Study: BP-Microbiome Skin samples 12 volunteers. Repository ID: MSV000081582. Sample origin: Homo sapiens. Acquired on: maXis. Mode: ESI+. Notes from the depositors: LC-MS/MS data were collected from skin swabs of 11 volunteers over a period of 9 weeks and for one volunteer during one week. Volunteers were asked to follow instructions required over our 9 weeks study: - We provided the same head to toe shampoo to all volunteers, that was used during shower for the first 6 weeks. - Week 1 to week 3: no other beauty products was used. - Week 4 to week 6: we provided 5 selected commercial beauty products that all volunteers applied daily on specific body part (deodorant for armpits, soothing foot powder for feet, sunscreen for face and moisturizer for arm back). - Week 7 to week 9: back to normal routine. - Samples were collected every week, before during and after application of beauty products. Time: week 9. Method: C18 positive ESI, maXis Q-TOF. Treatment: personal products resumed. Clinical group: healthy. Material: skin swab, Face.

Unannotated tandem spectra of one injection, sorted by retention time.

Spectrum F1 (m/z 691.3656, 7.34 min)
691.367/100; 688.456/19; 590.431/13; 279.194/12; 390.283/11; 571.415/11; 87.048/11; 513.341/11; 349.270/11; 401.265/11

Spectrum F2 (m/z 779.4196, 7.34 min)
779.418/100; 360.274/19; 777.493/19; 121.103/18; 189.024/17; 283.144/17; 323.265/16; 227.146/15; 386.283/15; 441.230/15

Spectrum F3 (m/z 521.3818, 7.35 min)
512.871/100; 414.762/95; 519.870/75; 515.347/74; 199.095/69; 295.232/53; 85.099/53; 113.140/53; 233.205/53; 89.059/52

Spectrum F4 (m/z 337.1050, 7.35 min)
337.104/100; 335.250/62; 180.177/60; 226.221/49; 172.117/42; 95.083/38; 123.045/37; 217.144/37; 301.810/37; 296.296/36

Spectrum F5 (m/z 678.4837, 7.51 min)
678.484/100; 133.085/31; 327.759/25; 104.072/23; 299.246/23; 339.168/22; 90.975/21; 660.537/21; 300.823/21; 521.307/20

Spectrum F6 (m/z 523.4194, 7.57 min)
207.175/100; 131.068/94; 521.344/94; 177.111/91; 520.387/75; 209.157/74; 269.243/74; 161.123/69; 283.181/68; 211.198/67

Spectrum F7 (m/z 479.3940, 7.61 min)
477.324/100; 205.197/77; 215.043/75; 138.106/74; 446.469/69; 477.367/69; 163.151/68; 109.098/67; 283.178/67; 120.992/63

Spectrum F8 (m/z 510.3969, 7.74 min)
454.329/100; 283.173/96; 116.903/93; 285.188/92; 360.316/92; 385.299/91; 95.086/80; 158.963/80; 431.302/80; 453.338/80

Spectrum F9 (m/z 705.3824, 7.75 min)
705.386/100; 684.378/32; 221.061/26; 239.089/25; 467.370/25; 273.136/24; 659.914/23; 251.183/22; 125.064/22; 195.121/22

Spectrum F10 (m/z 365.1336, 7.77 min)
365.136/100; 128.969/77; 203.067/77; 270.037/77; 235.055/61; 319.292/61; 107.048/55; 199.028/55; 343.185/54; 133.083/53

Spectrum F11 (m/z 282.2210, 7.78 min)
282.222/100; 103.018/18; 210.127/15; 113.119/14; 259.121/14; 134.097/14; 211.133/14; 279.896/14; 226.230/13; 142.127/13

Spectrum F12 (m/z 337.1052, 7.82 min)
337.104/100; 102.048/60; 151.100/55; 240.850/43; 335.259/42; 295.058/32; 140.068/30; 123.120/19; 167.789/5

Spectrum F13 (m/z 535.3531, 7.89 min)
535.352/100; 533.341/54; 310.281/38; 283.260/36; 219.137/35; 184.885/33; 406.250/32; 209.071/31; 301.223/30; 213.109/29

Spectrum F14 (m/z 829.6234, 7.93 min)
173.154/100; 447.293/76; 145.112/62; 178.120/57; 137.131/56; 217.179/54; 640.908/54; 118.092/52; 231.195/50; 251.179/50

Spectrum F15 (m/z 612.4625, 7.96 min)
612.467/100; 595.477/38; 166.081/31; 293.200/29; 192.953/28; 578.427/28; 117.098/27; 427.348/26; 569.058/26; 133.088/25

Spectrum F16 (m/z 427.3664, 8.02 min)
153.104/100; 427.369/100; 412.396/77; 368.350/72; 137.131/64; 275.111/57; 101.076/55; 81.069/53; 161.132/52; 179.162/49

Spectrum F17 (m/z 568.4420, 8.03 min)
568.446/100; 97.070/33; 375.783/31; 101.060/31; 239.162/30; 435.316/30; 135.100/28; 540.462/27; 133.083/26; 523.411/26

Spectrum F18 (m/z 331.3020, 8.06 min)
149.058/100; 131.086/69; 105.032/38; 154.118/35; 294.175/33; 117.075/29; 230.131/28; 261.215/27; 295.226/26; 235.061/26

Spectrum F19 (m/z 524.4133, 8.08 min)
381.327/100; 524.414/89; 441.347/73; 299.212/71; 522.352/65; 293.214/58; 240.147/56; 211.169/53; 521.347/53; 149.093/52

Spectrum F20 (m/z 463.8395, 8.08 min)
175.135/100; 173.154/74; 456.340/69; 89.059/68; 214.154/61; 233.185/61; 174.155/58; 118.099/56; 151.112/56; 414.243/55

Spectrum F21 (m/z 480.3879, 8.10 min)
413.806/100; 324.256/97; 221.078/86; 126.029/85; 281.178/85; 465.373/85; 436.358/79; 447.369/79; 166.097/73; 225.125/73

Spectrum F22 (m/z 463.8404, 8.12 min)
115.113/100; 214.155/98; 173.153/97; 447.398/96; 117.091/95; 185.130/67; 116.115/63; 272.204/61; 133.839/57; 97.945/55

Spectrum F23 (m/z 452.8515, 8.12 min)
117.091/100; 173.152/97; 175.131/57; 422.341/53; 115.132/50; 231.198/44; 174.147/40; 233.179/39; 115.111/32; 327.763/32

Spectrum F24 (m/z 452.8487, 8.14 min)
115.115/100; 117.088/92; 81.035/81; 233.176/67; 284.809/63; 116.117/60; 173.154/59; 115.134/53; 197.014/53; 105.034/49

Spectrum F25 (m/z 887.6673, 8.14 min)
173.157/100; 174.158/82; 117.089/53; 231.215/46; 649.446/41; 345.857/39; 172.104/38; 477.350/35; 232.201/35; 756.533/35

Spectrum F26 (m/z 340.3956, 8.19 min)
340.396/100; 245.179/17; 135.114/16; 321.317/15; 213.144/14; 302.684/14; 169.105/11; 236.126/8; 323.266/7; 267.160/7

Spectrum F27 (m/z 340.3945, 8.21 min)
340.392/100; 257.246/21; 279.168/16; 270.887/12; 208.913/11; 213.147/11; 257.048/11; 188.926/10; 143.108/7

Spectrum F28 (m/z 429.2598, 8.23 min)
429.260/100; 413.337/49; 135.116/38; 209.117/38; 201.171/36; 426.678/35; 385.280/30; 389.215/29; 427.294/29; 226.952/28

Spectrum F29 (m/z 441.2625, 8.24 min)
158.094/100; 201.030/95; 438.757/84; 320.028/82; 141.091/66; 439.257/66; 87.980/65; 143.115/64; 233.226/64; 400.779/62

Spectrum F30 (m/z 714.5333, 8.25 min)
714.538/100; 579.228/59; 617.492/41; 234.181/39; 515.740/39; 453.342/38; 279.859/37; 345.214/35; 678.483/35; 100.113/34

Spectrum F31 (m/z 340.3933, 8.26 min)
340.393/100; 338.330/15; 307.256/12; 269.237/12; 272.076/12; 301.140/12; 172.882/11; 294.734/11; 259.092/9; 270.985/9

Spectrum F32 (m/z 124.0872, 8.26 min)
124.089/100; 100.117/12

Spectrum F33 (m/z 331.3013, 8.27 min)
149.060/100; 185.120/45; 99.060/45; 111.115/45; 238.164/42; 95.086/40; 267.241/38; 162.907/35; 313.293/35; 129.087/29

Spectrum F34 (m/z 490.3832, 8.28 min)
173.153/100; 115.112/94; 117.090/63; 175.130/55; 231.198/43; 214.159/41; 99.082/39; 174.148/39; 347.289/35; 487.884/34

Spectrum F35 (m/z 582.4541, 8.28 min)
582.461/100; 133.089/62; 91.076/61; 299.304/47; 220.175/45; 379.910/45; 539.298/43; 113.136/39; 341.280/39; 121.993/38

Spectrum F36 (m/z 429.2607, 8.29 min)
429.262/100; 427.337/36; 243.839/32; 283.228/27; 241.081/27; 389.776/25; 298.256/24; 427.300/23; 185.889/22; 275.272/19

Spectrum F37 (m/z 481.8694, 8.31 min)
115.108/100; 173.155/96; 117.092/73; 81.031/70; 101.096/66; 175.141/63; 233.176/59; 99.088/43; 269.723/43; 349.249/42

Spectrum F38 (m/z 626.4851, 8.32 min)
626.477/100; 133.086/61; 269.286/48; 619.064/48; 619.950/48; 183.105/47; 250.197/47; 252.195/45; 270.703/44; 623.351/44

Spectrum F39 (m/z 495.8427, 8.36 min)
495.842/100; 449.385/63; 81.032/34; 115.110/30; 173.153/29; 117.092/19; 214.157/19; 477.481/19; 177.114/17; 133.088/16

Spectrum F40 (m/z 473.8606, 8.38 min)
115.111/100; 175.132/85; 471.360/52; 238.969/50; 247.250/50; 222.909/49; 196.891/47; 294.891/46; 83.086/45; 240.002/44

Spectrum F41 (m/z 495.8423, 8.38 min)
115.111/100; 495.843/85; 214.151/48; 173.153/46; 231.197/41; 239.154/34; 429.282/30; 174.872/29; 133.089/27; 111.957/27

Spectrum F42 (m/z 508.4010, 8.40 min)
184.896/100; 249.114/69; 117.081/65; 492.461/58; 506.343/53; 475.380/51; 243.157/50; 127.068/48; 442.867/48; 197.162/47

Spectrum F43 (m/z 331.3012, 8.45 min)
149.061/100; 331.299/46; 150.070/40; 103.057/35; 235.875/35; 173.141/34; 136.114/31; 263.937/31; 296.196/29; 80.948/27

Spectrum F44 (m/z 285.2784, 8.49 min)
80.949/100; 285.275/83; 155.141/59; 263.894/59; 97.068/55; 139.113/55; 107.068/53; 261.886/47; 89.059/44; 159.969/44

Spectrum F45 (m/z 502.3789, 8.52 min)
115.111/100; 144.990/40; 500.395/37; 304.804/33; 87.045/32; 175.131/30; 185.128/30; 481.428/30; 233.096/28; 135.033/27

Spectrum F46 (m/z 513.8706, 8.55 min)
115.112/100; 173.155/81; 185.133/53; 117.091/47; 231.196/29; 214.155/24; 365.306/18; 241.205/18; 297.220/18; 369.264/18

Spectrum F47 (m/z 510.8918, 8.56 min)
173.154/100; 115.111/39; 117.090/30; 175.131/21; 233.173/15; 231.197/13; 185.137/9; 101.097/9; 291.215/9; 261.198/9

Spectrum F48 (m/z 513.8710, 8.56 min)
173.153/100; 115.111/83; 214.155/57; 117.093/50; 243.180/36; 231.200/35; 81.032/35; 307.250/33; 233.174/30; 175.131/29

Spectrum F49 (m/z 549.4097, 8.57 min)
177.110/100; 540.909/93; 541.911/90; 99.119/69; 102.068/67; 111.134/64; 221.141/56; 115.959/55; 124.083/53; 232.886/52

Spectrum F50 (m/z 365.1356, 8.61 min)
365.140/100; 272.870/29; 184.882/28; 158.963/27; 252.877/27; 295.971/27; 363.284/27; 87.080/26; 151.097/26; 316.726/23

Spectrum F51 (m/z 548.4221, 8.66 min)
115.111/100; 173.154/79; 298.350/73; 117.091/67; 233.176/65; 115.077/65; 243.176/50; 330.240/49; 175.138/48; 463.344/48

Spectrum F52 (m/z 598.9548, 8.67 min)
99.078/100; 265.175/74; 290.108/73; 293.129/64; 597.429/64; 135.042/58; 582.716/57; 597.437/55; 175.140/51; 487.318/51

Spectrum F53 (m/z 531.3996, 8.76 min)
117.089/100; 175.135/80; 233.179/72; 115.109/58; 211.166/51; 118.094/49; 174.163/47; 315.284/44; 344.763/44; 157.119/42

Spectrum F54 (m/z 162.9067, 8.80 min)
162.906/100; 114.953/43; 122.070/33; 145.846/11

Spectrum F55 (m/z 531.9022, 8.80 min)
530.384/100; 418.872/62; 88.114/59; 313.216/59; 257.169/55; 186.117/54; 484.955/54; 175.133/53; 191.083/53; 173.154/50

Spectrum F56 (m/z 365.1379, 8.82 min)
365.135/100; 81.069/52; 127.078/50; 95.084/43; 320.860/43; 252.072/42; 252.871/38; 184.886/36; 319.161/34; 270.884/24

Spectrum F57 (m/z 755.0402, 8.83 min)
175.135/100; 177.116/99; 755.039/96; 262.189/83; 137.103/82; 177.150/81; 117.096/78; 418.282/78; 125.133/75; 115.076/74

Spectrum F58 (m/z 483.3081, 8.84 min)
483.309/100; 168.145/9; 200.985/9; 82.943/9; 107.090/8; 115.113/8; 286.106/7; 223.884/7; 142.992/7; 242.844/7

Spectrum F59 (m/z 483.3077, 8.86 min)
483.312/100; 352.805/16; 283.114/12; 154.130/12; 357.115/11; 479.973/11; 155.156/11; 171.062/10; 198.992/10; 223.096/9

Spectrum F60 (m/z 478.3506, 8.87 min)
149.061/100; 281.241/37; 295.264/37; 346.789/37; 105.035/36; 226.257/36; 296.262/36; 355.911/31; 410.847/31; 308.889/28

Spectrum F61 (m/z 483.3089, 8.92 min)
483.309/100; 133.088/18; 141.169/18; 263.243/16; 478.246/15; 187.135/15; 89.061/14; 434.293/14; 151.071/13; 475.350/13

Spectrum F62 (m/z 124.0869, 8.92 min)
124.087/100; 124.037/21; 123.752/19; 124.172/7; 124.376/6

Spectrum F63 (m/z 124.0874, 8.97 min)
124.087/100; 124.038/32; 123.962/29; 123.094/28

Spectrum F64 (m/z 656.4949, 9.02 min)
648.479/100; 157.125/77; 545.369/72; 117.093/59; 184.889/58; 538.394/48; 233.184/46; 125.058/45; 448.820/45; 377.794/44

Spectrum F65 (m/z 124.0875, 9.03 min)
124.087/100; 103.123/9

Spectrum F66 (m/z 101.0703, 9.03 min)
101.070/100; 101.112/10

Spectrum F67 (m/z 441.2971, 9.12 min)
441.302/100; 80.946/31; 176.989/29; 90.977/25; 171.003/25; 301.258/24; 247.138/22; 346.780/21; 313.050/20; 356.725/20

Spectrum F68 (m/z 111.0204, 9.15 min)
108.519/100; 99.510/60; 90.515/40; 98.963/29

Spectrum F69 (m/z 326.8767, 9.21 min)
158.965/100; 90.975/87; 273.139/79; 235.895/54; 143.992/51; 120.985/49; 265.249/46; 325.331/45; 238.852/43; 233.891/39

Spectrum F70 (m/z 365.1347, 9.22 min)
365.134/100; 336.902/44; 184.885/41; 320.291/40; 185.897/38; 136.118/31; 241.140/31; 280.335/30; 298.861/29; 226.951/28

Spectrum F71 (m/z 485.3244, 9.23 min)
485.326/100; 344.811/33; 244.218/27; 465.395/26; 350.798/25; 352.823/24; 369.345/23; 288.971/22; 222.224/19; 90.975/19

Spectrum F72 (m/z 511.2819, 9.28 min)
142.939/100; 89.063/25; 445.285/22; 201.862/22; 216.910/21; 158.968/21; 365.131/21; 242.185/19; 509.458/19; 493.321/18

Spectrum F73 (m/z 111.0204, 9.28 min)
92.950/100

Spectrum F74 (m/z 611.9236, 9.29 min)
609.446/100; 611.925/86; 609.960/51; 369.256/50; 162.906/46; 226.869/40; 242.925/38; 108.091/38; 369.349/36; 417.778/36

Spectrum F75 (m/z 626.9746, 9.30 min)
269.713/100; 117.091/92; 231.193/81; 173.154/65; 226.951/63; 115.113/59; 175.133/57; 347.291/55; 301.214/50; 330.234/44

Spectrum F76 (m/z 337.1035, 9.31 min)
335.226/100; 127.147/88; 306.226/87; 321.306/78; 115.094/68; 267.095/67; 319.285/67; 319.172/65; 321.203/65; 270.980/55

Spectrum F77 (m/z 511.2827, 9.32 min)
142.940/100; 511.277/24; 160.949/10; 144.936/9; 161.131/8; 278.932/7; 143.941/7; 275.266/7; 336.855/7; 495.388/6

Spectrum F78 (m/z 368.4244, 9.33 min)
368.425/100; 135.118/13; 259.240/12; 185.892/11; 187.160/11; 253.033/11; 226.970/11; 95.084/11; 366.379/10; 90.976/10

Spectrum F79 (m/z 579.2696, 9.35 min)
164.921/100; 287.287/33; 175.156/29; 133.085/23; 517.023/22; 210.923/21; 464.401/21; 392.194/21; 214.149/20; 295.093/20

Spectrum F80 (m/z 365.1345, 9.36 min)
365.139/100; 151.098/78; 189.161/50; 87.047/47; 320.852/45; 347.230/44; 348.327/42; 158.967/41; 226.949/37; 200.883/37

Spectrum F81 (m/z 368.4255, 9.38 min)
368.425/100; 147.114/10; 161.143/9; 246.220/8; 95.094/7; 325.331/7; 176.133/7; 185.890/6; 217.188/6; 340.802/6

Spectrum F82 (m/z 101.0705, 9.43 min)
101.072/100; 100.189/15; 100.488/11

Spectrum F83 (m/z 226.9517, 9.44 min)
90.976/100; 158.965/67; 176.971/18; 226.949/18; 126.970/17; 132.969/16; 94.075/15; 116.967/15; 118.971/15; 117.980/15

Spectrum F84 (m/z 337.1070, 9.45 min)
337.108/100; 200.946/51; 296.166/50; 297.330/43; 287.894/38; 133.003/34; 218.864/34; 201.064/29; 80.949/28; 170.961/28

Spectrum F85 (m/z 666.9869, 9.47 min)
173.152/100; 665.011/61; 664.511/55; 231.198/43; 115.113/38; 175.132/31; 664.668/27; 273.195/25; 369.258/24; 627.990/24

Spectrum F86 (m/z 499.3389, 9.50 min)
499.344/100; 190.899/26; 177.108/23; 466.980/23; 184.889/22; 236.239/22; 306.908/21; 228.966/20; 259.845/19; 432.179/18

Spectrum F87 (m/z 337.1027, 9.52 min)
337.107/100; 296.162/37; 297.234/31; 200.866/24; 243.867/22; 226.942/20; 90.977/20; 335.291/19; 268.158/18; 321.256/16

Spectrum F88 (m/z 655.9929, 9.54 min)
173.154/100; 117.091/68; 214.156/42; 233.174/41; 243.174/41; 298.737/41; 272.193/34; 306.821/30; 116.115/28; 166.127/26

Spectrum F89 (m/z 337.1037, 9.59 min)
337.102/100; 180.917/30; 335.211/30; 223.129/29; 229.739/28; 319.243/26; 300.809/25; 200.875/24; 206.944/24; 268.921/24

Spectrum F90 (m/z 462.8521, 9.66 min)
226.955/100; 269.084/37; 361.891/34; 419.385/34; 282.827/31; 158.968/30; 142.165/28; 461.266/28; 397.075/27; 242.847/26

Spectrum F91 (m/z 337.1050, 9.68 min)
337.104/100; 170.024/57; 123.080/48; 258.875/47; 278.096/39; 81.068/36; 224.905/34; 190.899/31; 268.843/30; 224.881/29

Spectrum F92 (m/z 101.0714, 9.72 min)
101.071/100; 85.602/15

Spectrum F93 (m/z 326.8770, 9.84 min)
158.964/100; 90.976/90; 190.909/33; 107.967/30; 186.054/30; 279.902/30; 283.211/29; 261.886/28; 85.101/28; 132.989/28

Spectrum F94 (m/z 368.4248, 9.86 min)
368.427/100; 184.889/12; 90.976/6; 366.139/4; 185.883/4; 234.899/3; 320.864/3; 233.096/3; 202.931/3; 366.215/3

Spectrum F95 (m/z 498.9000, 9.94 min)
226.952/100; 158.965/43; 184.883/24; 362.929/21; 159.974/17; 158.993/17; 460.207/17; 496.376/16; 430.931/15; 363.931/15

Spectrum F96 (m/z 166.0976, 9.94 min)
148.082/100; 124.088/64; 147.952/61; 149.085/56; 125.075/47; 149.953/45; 120.959/44; 150.092/44; 107.062/41

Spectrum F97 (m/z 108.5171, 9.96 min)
98.017/100; 98.870/20

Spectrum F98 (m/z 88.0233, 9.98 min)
88.022/100; 77.999/27; 86.005/15

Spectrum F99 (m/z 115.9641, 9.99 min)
115.966/100; 113.966/46; 104.011/39; 102.068/33; 102.913/29; 74.938/28

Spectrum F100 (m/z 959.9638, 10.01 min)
959.961/100; 393.178/38; 677.043/32; 363.780/30; 851.927/28; 772.035/26; 290.808/26; 466.952/26; 671.499/24; 892.925/22
